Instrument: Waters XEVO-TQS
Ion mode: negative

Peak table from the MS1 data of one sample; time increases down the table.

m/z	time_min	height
212.447	1.87	2.4e6
330.649	1.87	2.1e6
161.410	1.87	2.0e6
230.248	1.87	2.0e6
136.819	1.87	2.0e6
223.845	1.87	1.8e6
116.775	1.87	1.8e6
334.875	1.87	1.6e6
332.250	1.87	1.3e6
296.649	1.87	1.3e6
154.622	1.87	1.3e6
259.447	1.87	1.1e6
234.410	1.90	5.2e6
230.760	1.90	4.7e6
159.809	1.90	4.2e6
231.017	1.90	4.0e6
325.079	1.90	3.4e6
95.257	1.90	2.7e6
208.028	1.90	2.7e6
207.580	1.90	2.5e6
212.703	1.90	2.1e6
207.452	1.90	2.0e6
255.157	1.90	1.8e6
332.826	1.90	1.6e6
187.537	1.90	1.6e6
257.398	1.90	1.3e6
330.969	1.90	1.2e6
146.809	1.90	1.2e6
378.990	1.90	1.1e6
296.970	1.90	1.1e6
232.617	1.94	8.9e6
232.489	1.94	7.4e6
230.376	1.94	4.6e6
234.282	1.94	4.6e6
230.824	1.94	4.0e6
231.081	1.94	3.7e6
207.068	1.94	2.9e6
324.759	1.94	2.7e6
213.087	1.94	2.6e6
187.857	1.94	2.2e6
334.939	1.94	1.8e6
223.333	1.94	1.8e6
332.954	1.94	1.7e6
236.203	1.94	1.7e6
135.282	1.94	1.7e6
232.938	1.97	8.4e6
232.874	1.97	7.2e6
234.859	1.97	6.7e6
234.731	1.97	6.4e6
232.425	1.97	6.4e6
234.987	1.97	6.2e6
232.297	1.97	5.4e6
234.923	1.97	5.2e6
230.504	1.97	4.8e6
230.888	1.97	4.6e6
235.115	1.97	4.2e6
160.001	1.97	4.0e6
230.632	1.97	3.9e6
135.026	1.97	3.7e6
162.050	1.97	3.2e6
234.218	1.97	3.1e6
207.388	1.97	2.5e6
207.004	1.97	2.4e6
235.243	1.97	2.4e6
190.034	1.97	2.4e6
61.315	1.97	2.3e6
116.967	1.97	2.2e6
231.273	1.97	2.2e6
114.918	1.97	1.9e6
311.184	1.97	1.8e6
334.555	1.97	1.6e6
214.368	1.97	1.6e6
219.042	1.97	1.2e6
234.602	2.01	6.9e6
232.809	2.01	6.8e6
234.538	2.01	6.2e6
232.361	2.01	6.1e6
159.681	2.01	4.9e6
132.721	2.01	4.8e6
205.531	2.01	4.8e6
205.467	2.01	4.5e6
230.312	2.01	3.3e6
231.145	2.01	3.2e6
161.602	2.01	3.1e6
187.409	2.01	2.2e6
208.092	2.01	2.0e6
212.639	2.01	1.8e6
133.233	2.01	1.6e6
385.073	2.01	1.4e6
259.895	2.01	1.4e6
219.106	2.01	1.2e6
203.994	2.04	4.3e6
161.666	2.04	3.2e6
214.880	2.04	2.7e6
204.186	2.04	2.7e6
204.250	2.04	2.1e6
207.132	2.04	2.1e6
208.156	2.04	2.0e6
116.711	2.04	2.0e6
114.854	2.04	1.9e6
